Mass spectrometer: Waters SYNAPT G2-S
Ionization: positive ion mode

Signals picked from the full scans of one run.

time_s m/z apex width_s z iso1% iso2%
805 827.5530 7.1e3 16 - - -
805 730.5348 5.4e3 16 - - -
805 832.5230 2.2e3 24 - - -
808 768.5493 6.6e4 17 1 41 21
808 764.5178 4.1e4 17 1 45 -
808 766.5318 2.1e4 17 1 43 -
808 801.6798 2.0e4 26 - - -
808 716.5184 1.6e4 17 1 44 -
808 740.5166 1.6e4 17 1 43 -
808 627.5305 1.4e4 21 1 46 -
808 742.5325 1.3e4 21 1 17 -
808 184.0731 1.2e4 17 - - -
808 744.5484 1.2e4 26 1 41 -
808 623.4994 1.1e4 17 1 46 -
808 738.5024 8.0e3 17 1 47 -
808 763.4534 7.8e3 12 - - -
808 703.5705 7.7e3 12 1 53 -
808 575.4999 6.5e3 21 - - -
808 599.4996 5.9e3 12 - - -
808 625.5130 5.7e3 26 1 37 -
808 649.5157 3.5e3 12 - - -
808 603.5297 3.2e3 12 - - -
808 735.4258 3.1e3 17 - - -
808 754.5332 2.3e3 26 - - -
812 122.9640 1.8e4 12 - - -
812 383.1656 9.1e3 12 - - -
812 570.2793 7.9e3 12 - - -
812 359.1652 7.9e3 12 - - -
812 385.2722 7.6e3 12 1 30 -
812 546.2801 6.6e3 12 - - -
812 137.9640 6.4e3 17 - - -
812 246.8622 5.0e3 17 - - -
812 335.1654 4.9e3 12 - - -
812 495.1568 4.2e3 12 - - -
812 643.2811 3.5e3 12 - - -
812 762.5119 2.3e3 25 - - -
817 113.9637 8.1e4 37 - - -
817 141.9586 1.5e4 29 - - -
821 241.8834 8.2e3 17 1 28 -
821 213.8884 6.0e3 22 1 18 21
821 184.8847 2.7e3 22 - - -
821 156.8900 2.2e3 22 - - -
825 131.9299 6.5e3 17 - - -
825 133.9277 2.6e3 17 - - -
829 217.8595 2.4e3 40 - - -
834 258.8856 2.5e3 40 1 18 -
837 137.9876 3.1e4 48 1 7 -
841 262.8569 3.8e3 48 - - -
845 234.8620 2.5e3 43 1 17 -
857 307.8595 2.7e3 56 - - -
